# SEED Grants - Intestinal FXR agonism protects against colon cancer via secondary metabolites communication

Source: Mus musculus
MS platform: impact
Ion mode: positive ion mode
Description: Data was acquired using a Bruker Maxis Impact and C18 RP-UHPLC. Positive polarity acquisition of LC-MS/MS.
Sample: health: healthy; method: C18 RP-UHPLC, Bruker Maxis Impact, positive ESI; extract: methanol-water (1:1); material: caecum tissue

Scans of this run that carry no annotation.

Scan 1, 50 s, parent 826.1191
[146.0593, 24] [188.0703, 308] [189.0732, 38] [205.0969, 81] [622.0281, 1000] [623.0327, 133] [624.0330, 23]

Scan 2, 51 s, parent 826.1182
[146.0592, 32] [188.0702, 314] [189.0737, 39] [205.0967, 85] [540.0062, 21] [622.0286, 1000] [623.0319, 129]

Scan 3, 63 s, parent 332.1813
[83.9545, 90] [102.0573, 92] [105.0365, 579] [128.0733, 98] [144.0816, 95] [149.0577, 1000] [150.0615, 160] [229.1337, 141] [295.1942, 115] [310.0863, 92]

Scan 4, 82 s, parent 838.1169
[144.0804, 119] [217.0978, 211] [540.0012, 26] [622.0294, 1000] [623.0313, 174]

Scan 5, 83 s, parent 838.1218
[144.0800, 171] [217.0962, 181] [218.0987, 49] [622.0300, 1000] [623.0333, 114] [624.0352, 24]

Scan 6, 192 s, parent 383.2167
[120.0836, 145] [139.0511, 133] [153.0431, 178] [183.1078, 156] [327.1348, 346] [345.1431, 1000] [346.1486, 194] [363.1539, 540] [364.1584, 128] [381.1628, 311]

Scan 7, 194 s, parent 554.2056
[136.0777, 24] [182.0949, 142] [183.1019, 1000] [184.1059, 130] [199.0674, 24] [212.1561, 22] [352.1007, 26] [439.1891, 23]

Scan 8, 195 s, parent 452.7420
[120.0817, 1000] [129.1030, 201] [147.1112, 147] [204.1331, 661] [213.0882, 160] [233.1649, 314] [234.1644, 146] [256.1347, 163] [319.1595, 345] [328.1132, 228]

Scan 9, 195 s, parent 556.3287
[110.0753, 98] [136.0802, 110] [183.1017, 1000] [184.1063, 181] [216.0995, 92] [255.1421, 100] [272.1678, 126] [318.0864, 95] [426.1892, 97] [484.3205, 106]

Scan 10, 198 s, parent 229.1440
[183.1045, 54] [184.1127, 126] [185.1185, 113] [196.1116, 159] [197.1177, 560] [198.1188, 108] [212.1083, 120] [213.1138, 374] [214.1206, 1000] [215.1248, 218]

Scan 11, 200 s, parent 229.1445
[170.0956, 87] [184.1102, 203] [185.1158, 143] [196.1104, 414] [197.1175, 692] [198.1217, 140] [212.1082, 272] [213.1134, 796] [214.1201, 1000] [215.1249, 210]

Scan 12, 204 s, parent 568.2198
[136.0742, 34] [183.1033, 76] [196.1108, 156] [197.1174, 1000] [198.1212, 160]

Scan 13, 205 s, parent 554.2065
[120.0806, 54] [129.1071, 34] [147.1114, 27] [182.0971, 168] [183.1018, 1000] [184.1047, 212] [185.0906, 29] [198.1250, 35] [213.1185, 37] [245.1119, 36]

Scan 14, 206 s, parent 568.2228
[183.1021, 52] [196.1107, 105] [197.1174, 1000] [198.1213, 133]

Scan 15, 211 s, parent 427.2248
[110.0725, 62] [204.1339, 58] [309.0794, 63] [322.1851, 264] [323.1818, 104] [340.1927, 1000] [341.1967, 254] [342.1992, 58] [410.1994, 256] [427.2260, 234]

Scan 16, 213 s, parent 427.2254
[320.2201, 31] [322.1821, 302] [323.1841, 79] [324.1785, 36] [340.1945, 1000] [341.1970, 223] [342.1899, 76] [410.1982, 193] [411.1984, 58] [427.2252, 213]

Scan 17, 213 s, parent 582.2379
[86.1068, 57] [110.0728, 53] [120.0793, 131] [173.1295, 57] [183.1020, 70] [196.1106, 74] [197.1175, 232] [211.1332, 1000] [212.1358, 116] [215.1022, 57]

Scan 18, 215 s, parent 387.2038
[180.1024, 137] [195.0685, 80] [213.0796, 397] [214.0824, 57] [231.0894, 795] [232.0911, 51] [249.0985, 1000] [250.1036, 114] [251.0983, 52] [267.1143, 46]

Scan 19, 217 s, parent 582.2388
[197.1189, 25] [210.1267, 118] [211.1334, 1000] [212.1389, 122]

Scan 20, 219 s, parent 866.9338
[172.1150, 146] [217.1370, 636] [227.1777, 143] [245.1300, 1000] [300.1518, 180] [358.2148, 185] [603.3295, 262] [758.8623, 204] [759.3521, 227] [808.4085, 133]

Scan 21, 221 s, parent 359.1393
[120.0539, 471] [132.0108, 617] [156.0916, 893] [183.1026, 715] [184.0853, 464] [185.0938, 1000] [186.1029, 543] [200.0631, 444] [241.0915, 419] [250.0446, 870]

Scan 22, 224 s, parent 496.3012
[95.0593, 40] [151.1125, 32] [156.0764, 37] [168.0773, 359] [169.0832, 45] [423.2856, 138] [424.2869, 34] [452.3152, 47] [494.2836, 34] [496.3016, 1000]

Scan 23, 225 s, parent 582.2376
[110.0698, 21] [183.1033, 65] [187.1485, 25] [197.1222, 21] [210.1267, 106] [211.0981, 27] [211.1343, 1000] [212.1365, 223] [272.1270, 46]

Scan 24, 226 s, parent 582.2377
[120.0823, 44] [197.1185, 42] [210.1287, 129] [211.0990, 36] [211.1335, 1000] [212.1367, 197] [226.1169, 23] [272.1247, 59] [277.0712, 20] [456.2715, 29]

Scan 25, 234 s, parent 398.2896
[96.0827, 121] [194.1525, 90] [208.1667, 79] [212.1631, 225] [248.1696, 119] [268.1947, 111] [380.2776, 150] [382.3011, 150] [396.2644, 74] [398.2888, 1000]

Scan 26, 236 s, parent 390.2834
[104.0727, 1000] [125.0988, 99] [183.1068, 114] [193.1222, 92] [204.1575, 140] [211.1373, 81] [240.1564, 89] [276.1817, 78] [353.2474, 119] [390.2859, 125]

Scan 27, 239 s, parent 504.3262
[130.0879, 45] [139.1122, 45] [183.1021, 90] [197.1173, 1000] [198.1211, 885] [201.0856, 76] [201.1156, 51] [223.1350, 69] [293.2087, 152] [294.2139, 78]

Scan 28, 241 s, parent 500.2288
[110.0703, 31] [147.1147, 20] [183.1014, 24] [196.1121, 129] [197.1176, 1000] [197.1538, 21] [198.1221, 117] [213.1143, 62] [498.2997, 24]

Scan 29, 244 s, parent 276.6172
[91.0583, 76] [118.9431, 54] [128.0195, 56] [151.0872, 71] [182.0960, 145] [183.1027, 1000] [184.1058, 144] [197.1177, 351] [198.1233, 94] [208.1100, 54]

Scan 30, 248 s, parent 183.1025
[140.0602, 78] [141.0671, 62] [154.0745, 62] [165.0692, 151] [166.0757, 704] [167.0757, 325] [168.0789, 158] [180.0781, 127] [181.0871, 560] [183.1023, 1000]

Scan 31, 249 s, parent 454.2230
[110.0720, 105] [125.0966, 33] [156.0762, 167] [168.0333, 81] [182.0971, 72] [183.1026, 1000] [184.1049, 126] [351.1851, 40] [357.2423, 68] [452.3116, 100]

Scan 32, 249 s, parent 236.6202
[117.0580, 36] [165.0716, 89] [166.0761, 265] [167.0793, 106] [168.0798, 40] [181.0872, 95] [182.0958, 164] [183.1023, 1000] [184.1093, 185] [199.0729, 182]

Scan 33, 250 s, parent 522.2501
[197.1189, 20] [211.1325, 35] [219.1023, 20] [232.1135, 24] [233.1180, 151] [234.1252, 390] [235.1327, 34] [266.1145, 56] [330.1702, 18] [522.2498, 1000]

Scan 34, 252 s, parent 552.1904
[140.0665, 37] [182.0982, 65] [183.1022, 1000] [184.1063, 126] [262.0522, 79] [263.0583, 580] [263.1321, 42] [264.0652, 96] [272.1251, 58] [550.2449, 40]

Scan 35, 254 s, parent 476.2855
[126.0553, 158] [144.0641, 128] [172.0602, 105] [183.1024, 1000] [184.1058, 732] [185.1080, 50] [190.0709, 666] [191.0752, 49] [293.2112, 50] [333.1991, 73]

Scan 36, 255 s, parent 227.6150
[116.0565, 124] [144.0441, 215] [165.0695, 153] [166.0745, 280] [167.0762, 157] [172.0393, 115] [181.0925, 121] [183.1002, 1000] [184.1075, 257] [199.0748, 134]

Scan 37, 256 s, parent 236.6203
[144.0443, 62] [165.0697, 46] [166.0760, 190] [167.0799, 62] [172.0400, 117] [181.0875, 70] [182.0950, 140] [183.1024, 1000] [184.1066, 180] [199.0734, 103]

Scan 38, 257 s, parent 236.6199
[144.0437, 105] [146.0597, 73] [166.0763, 234] [167.0803, 88] [172.0388, 96] [181.0866, 64] [182.0949, 154] [183.1027, 1000] [184.1084, 167] [199.0730, 81]

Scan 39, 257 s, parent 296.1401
[110.0751, 75] [120.0818, 100] [155.0865, 48] [181.0832, 56] [182.0965, 110] [183.1027, 247] [196.1118, 77] [197.1184, 1000] [198.1194, 91] [230.1543, 269]

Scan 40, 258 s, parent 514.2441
[110.0711, 47] [183.1033, 120] [197.1174, 101] [210.0918, 72] [210.1279, 127] [211.0965, 621] [211.1337, 1000] [212.1010, 80] [212.1377, 218] [253.1067, 50]

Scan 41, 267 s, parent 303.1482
[119.0741, 64] [158.0941, 43] [183.1015, 48] [195.1037, 41] [196.1113, 126] [197.1182, 1000] [198.1212, 135] [210.1259, 47] [211.1338, 521] [212.1397, 163]

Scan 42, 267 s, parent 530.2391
[182.0960, 37] [183.1021, 277] [184.0893, 77] [197.1189, 58] [224.1073, 85] [225.1125, 1000] [226.1140, 131]

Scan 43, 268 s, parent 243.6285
[166.0758, 51] [169.0913, 36] [181.0875, 51] [182.0959, 188] [183.1025, 1000] [184.1061, 49] [196.1112, 80] [197.1185, 366] [198.1209, 73] [200.0701, 38]

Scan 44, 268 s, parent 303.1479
[183.1035, 69] [196.1097, 112] [197.1181, 1000] [198.1227, 102] [210.1234, 54] [211.0987, 49] [211.1332, 363] [212.1422, 118] [230.1525, 51] [286.1656, 52]

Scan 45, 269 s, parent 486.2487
[183.1026, 28] [196.1115, 125] [197.1181, 1000] [198.1212, 122]

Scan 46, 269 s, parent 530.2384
[182.0953, 32] [183.1021, 262] [184.0870, 76] [224.1068, 87] [225.1127, 1000] [226.1157, 165]

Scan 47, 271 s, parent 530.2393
[142.9391, 40] [182.0962, 40] [183.1023, 359] [184.0859, 74] [224.1078, 67] [225.1132, 1000] [226.1157, 131]

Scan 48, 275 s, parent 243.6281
[91.0477, 78] [144.0443, 96] [172.0400, 273] [181.0859, 98] [182.0947, 229] [183.1022, 1000] [184.1076, 141] [196.1122, 122] [197.1182, 974] [198.1222, 175]

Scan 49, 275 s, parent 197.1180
[154.0754, 175] [155.0834, 572] [156.0863, 167] [165.0694, 153] [166.0753, 96] [167.0779, 96] [181.0888, 176] [182.0937, 1000] [195.1037, 96] [197.1175, 877]

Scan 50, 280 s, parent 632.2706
[182.0971, 75] [183.1023, 1000] [184.1046, 164] [207.1018, 26] [210.0906, 26] [211.0976, 139] [212.0991, 28] [341.1248, 21] [359.1350, 35] [574.1895, 25]

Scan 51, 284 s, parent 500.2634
[196.1113, 57] [197.1174, 449] [198.1208, 62] [210.1267, 107] [211.0966, 297] [211.1328, 1000] [212.1001, 43] [212.1364, 157] [500.2627, 179]

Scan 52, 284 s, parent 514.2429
[182.0955, 32] [183.1020, 316] [184.0866, 77] [224.1060, 90] [225.1120, 1000] [226.1152, 145]

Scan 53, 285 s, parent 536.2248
[132.0798, 223] [183.0983, 394] [188.0684, 523] [197.1182, 765] [211.0963, 461] [225.1132, 657] [226.1151, 691] [263.0620, 359] [362.2335, 345] [536.2274, 1000]

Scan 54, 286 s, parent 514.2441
[182.0960, 36] [183.1017, 394] [184.0873, 112] [197.1181, 30] [211.0983, 27] [212.1007, 26] [224.1046, 63] [225.1120, 1000] [226.1156, 208] [255.1218, 26]

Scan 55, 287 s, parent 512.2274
[182.0969, 26] [183.1020, 259] [184.0858, 86] [224.1052, 87] [225.1124, 1000] [226.1154, 117] [290.1487, 20]

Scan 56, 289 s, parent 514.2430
[183.1019, 211] [184.0866, 58] [224.1058, 81] [225.1122, 1000] [226.1158, 150]

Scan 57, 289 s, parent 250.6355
[98.0564, 320] [106.0710, 81] [166.0754, 49] [182.0969, 64] [183.1028, 64] [196.1107, 162] [197.1178, 1000] [198.1210, 215] [211.1340, 239] [212.1381, 57]

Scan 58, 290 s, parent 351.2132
[97.0719, 41] [145.0953, 38] [183.1015, 75] [198.1230, 38] [211.1313, 58] [235.1794, 60] [289.2072, 125] [291.1962, 73] [320.2218, 56] [351.2134, 1000]

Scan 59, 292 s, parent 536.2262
[132.0793, 84] [156.0788, 94] [183.1014, 153] [188.0708, 242] [211.1348, 62] [225.1121, 177] [227.1212, 55] [229.0890, 106] [247.1078, 122] [536.2251, 1000]

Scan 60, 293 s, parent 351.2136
[107.0507, 82] [143.0824, 111] [145.1016, 81] [148.1174, 79] [178.1612, 126] [236.1657, 107] [306.2424, 159] [335.2230, 121] [349.1971, 120] [351.2153, 1000]

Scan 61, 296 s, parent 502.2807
[183.1032, 131] [184.0867, 60] [196.1128, 59] [197.1178, 246] [210.0910, 63] [211.0974, 1000] [211.1334, 227] [212.1006, 275] [212.1363, 51] [502.2825, 118]

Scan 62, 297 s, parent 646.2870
[110.0702, 35] [196.1149, 82] [197.1176, 1000] [198.1202, 118] [211.0977, 124] [212.1029, 32] [225.1124, 119] [239.1270, 33] [628.2758, 36] [644.0112, 45]

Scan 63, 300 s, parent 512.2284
[182.0956, 22] [183.1020, 239] [184.0872, 61] [184.1027, 45] [224.1064, 75] [225.1128, 1000] [226.1158, 107]

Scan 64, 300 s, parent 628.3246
[183.1020, 553] [197.1165, 295] [208.0775, 126] [209.0806, 1000] [210.0865, 253] [211.0969, 347] [225.1146, 180] [351.2149, 87] [353.2305, 239] [355.1887, 121]

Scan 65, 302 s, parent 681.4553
[183.1064, 53] [225.1115, 32] [349.1977, 53] [351.2141, 1000] [352.2163, 241] [353.2286, 897] [354.2326, 152] [355.2442, 37] [570.2068, 43] [622.0248, 88]

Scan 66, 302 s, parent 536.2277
[135.1139, 43] [182.0942, 91] [183.1019, 1000] [215.0871, 56] [225.1134, 59] [249.1124, 47] [262.0521, 117] [263.0591, 535] [264.0624, 133] [536.2247, 390]

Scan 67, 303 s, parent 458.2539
[182.0966, 141] [183.1027, 1000] [184.1052, 122]

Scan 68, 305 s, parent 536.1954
[182.0967, 74] [183.1023, 1000] [184.1059, 127] [262.0523, 22] [263.0587, 337] [264.0618, 48]

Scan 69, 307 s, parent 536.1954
[182.0968, 97] [183.1022, 1000] [184.1063, 118] [262.0529, 26] [263.0591, 337] [264.0622, 50]

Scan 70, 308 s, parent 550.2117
[159.0662, 23] [194.0938, 30] [195.1032, 495] [196.1099, 556] [197.1144, 67] [213.1113, 43] [276.0691, 93] [277.0738, 1000] [278.0788, 191] [279.0682, 31]

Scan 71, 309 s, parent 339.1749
[146.0604, 365] [150.0675, 630] [164.0839, 358] [177.0789, 507] [178.0856, 358] [288.1581, 397] [301.1448, 1000] [315.1579, 448] [316.1667, 631] [331.1555, 869]

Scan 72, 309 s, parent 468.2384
[146.0623, 27] [183.1033, 60] [194.0976, 65] [195.1024, 1000] [196.1064, 105] [197.1224, 36] [198.0904, 108] [199.0979, 196] [274.1428, 93] [468.2431, 38]

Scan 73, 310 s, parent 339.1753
[150.0681, 669] [173.0984, 352] [177.0773, 694] [178.0871, 454] [221.1173, 470] [287.1290, 352] [301.1472, 1000] [315.1607, 408] [316.1664, 498] [331.1564, 979]

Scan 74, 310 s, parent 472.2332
[147.1164, 52] [182.0978, 156] [183.1022, 1000] [184.1073, 116] [197.1192, 116] [198.0899, 58] [199.0982, 387] [200.1024, 66] [274.1448, 88] [469.2379, 48]

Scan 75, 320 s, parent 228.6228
[131.0715, 73] [146.0597, 93] [165.0674, 107] [166.0765, 215] [167.0804, 77] [174.0529, 110] [182.0946, 213] [183.1024, 1000] [184.1055, 250] [199.0746, 199]

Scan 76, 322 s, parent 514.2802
[211.1344, 62] [212.1061, 144] [213.1129, 828] [214.1180, 107] [226.1210, 63] [227.1280, 1000] [228.1318, 160] [499.2573, 107] [512.3017, 68] [514.2791, 835]

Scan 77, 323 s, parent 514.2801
[183.1025, 276] [184.0877, 78] [211.1329, 105] [212.1037, 57] [213.1134, 231] [225.1122, 1000] [226.1165, 178] [227.1297, 245] [257.1411, 52] [514.2842, 214]

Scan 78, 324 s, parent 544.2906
[162.1092, 41] [183.1018, 64] [196.1108, 171] [197.1183, 1000] [198.1226, 184] [209.0748, 63] [211.0933, 71] [225.1138, 80] [357.2031, 45] [487.2360, 42]

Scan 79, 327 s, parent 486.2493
[146.0586, 46] [147.0627, 35] [183.1011, 69] [197.1150, 113] [198.0915, 68] [212.1011, 47] [213.1122, 1000] [214.1150, 109] [230.1486, 28] [274.1411, 108]

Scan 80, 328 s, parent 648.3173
[333.2012, 261] [335.2174, 491] [336.2200, 92] [337.2327, 223] [346.1429, 116] [347.1502, 741] [348.1513, 212] [633.2971, 208] [634.2987, 119] [648.3176, 1000]

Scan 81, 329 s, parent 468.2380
[182.0960, 27] [183.1025, 73] [196.1116, 101] [197.1179, 1000] [198.1224, 147]

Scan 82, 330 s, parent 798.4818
[183.1033, 100] [196.1108, 80] [197.1179, 1000] [198.1221, 126] [409.1602, 157] [409.2520, 78] [410.1620, 45] [486.2463, 89] [487.2505, 48] [489.2833, 36]

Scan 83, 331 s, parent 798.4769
[183.1024, 196] [196.1125, 95] [197.1181, 1000] [198.1215, 161] [409.1603, 420] [409.2557, 102] [410.1676, 130] [473.3308, 46] [486.2427, 74] [778.4200, 60]

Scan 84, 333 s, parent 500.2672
[188.0688, 56] [197.1180, 117] [199.0965, 313] [211.1338, 163] [213.0751, 358] [226.0876, 74] [227.0920, 1000] [228.0957, 125] [484.1977, 58] [500.2661, 64]

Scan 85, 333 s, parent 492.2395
[183.1052, 98] [197.1207, 64] [211.0956, 73] [219.1024, 234] [220.1086, 488] [226.1137, 64] [252.1001, 66] [353.2068, 59] [357.1913, 58] [492.2369, 1000]

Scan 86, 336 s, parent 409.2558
[143.0848, 83] [178.0842, 84] [197.1196, 159] [198.1193, 93] [225.1160, 84] [260.0360, 85] [269.1438, 179] [337.2064, 92] [357.2791, 206] [409.2550, 1000]

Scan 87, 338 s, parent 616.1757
[211.0964, 47] [211.1328, 46] [290.2070, 48] [305.2053, 144] [333.1938, 73] [335.2179, 133] [557.1624, 405] [558.0015, 43] [558.1609, 109] [616.1749, 1000]

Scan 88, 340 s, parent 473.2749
[167.0834, 20] [183.1015, 268] [184.1075, 50] [196.1122, 93] [197.1179, 1000] [198.1200, 103]

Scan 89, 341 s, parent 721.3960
[110.0737, 34] [130.0489, 29] [335.2185, 583] [336.2254, 100] [337.2329, 87] [378.1509, 34] [406.2616, 41] [407.2456, 49] [409.1628, 1000] [410.1669, 264]

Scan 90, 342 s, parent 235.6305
[146.0600, 39] [163.0635, 41] [166.0756, 30] [181.0864, 51] [182.0956, 117] [183.1022, 1000] [184.1060, 158] [196.1109, 53] [197.1176, 351] [198.1236, 70]

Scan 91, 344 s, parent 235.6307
[146.0617, 49] [166.0741, 41] [169.0878, 50] [181.0856, 67] [182.0962, 224] [183.1027, 1000] [184.1058, 155] [196.1086, 64] [197.1172, 326] [198.1236, 47]

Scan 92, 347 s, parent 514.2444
[146.0596, 162] [148.0757, 88] [164.0703, 257] [199.0973, 696] [200.1000, 62] [240.1022, 66] [241.1077, 864] [242.1101, 116] [274.1428, 1000] [275.1477, 163]

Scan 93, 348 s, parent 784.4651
[182.0974, 114] [183.1022, 1000] [184.1057, 130] [472.2336, 23] [477.3234, 23] [495.3323, 42]

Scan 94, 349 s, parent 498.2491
[182.0963, 28] [183.1021, 355] [184.0866, 89] [224.1066, 75] [225.1129, 1000] [226.1163, 150]

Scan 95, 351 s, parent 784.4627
[182.0965, 117] [183.1022, 1000] [184.1055, 158] [277.2154, 26] [377.2332, 27] [459.3129, 25] [477.3192, 30] [495.3315, 77] [496.3316, 28]

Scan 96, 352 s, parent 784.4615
[125.0967, 24] [182.0955, 161] [183.1020, 1000] [184.1065, 119] [377.2296, 35] [459.3114, 41] [495.3326, 90] [496.3347, 28]

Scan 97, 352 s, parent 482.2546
[197.1164, 1000] [198.1186, 205] [210.1291, 175] [211.0973, 113] [211.1348, 689] [212.1333, 114] [369.1931, 71] [406.3118, 67] [428.2760, 68] [482.2509, 460]

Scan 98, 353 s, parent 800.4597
[183.1027, 159] [197.1177, 901] [198.1215, 120] [225.1127, 1000] [226.1158, 148] [514.2433, 379] [515.2435, 117] [612.3163, 81] [614.3322, 145] [615.3335, 97]

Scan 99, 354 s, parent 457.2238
[182.0759, 31] [183.1011, 308] [184.0862, 1000] [185.0905, 100] [197.1159, 32] [211.1401, 57] [232.1000, 32] [274.1585, 30] [291.1942, 30] [425.1888, 29]

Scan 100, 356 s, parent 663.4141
[247.0846, 384] [287.1165, 181] [335.2184, 366] [349.2336, 993] [350.2374, 163] [351.1831, 397] [369.1944, 1000] [370.1987, 195] [387.2043, 252] [663.4167, 132]
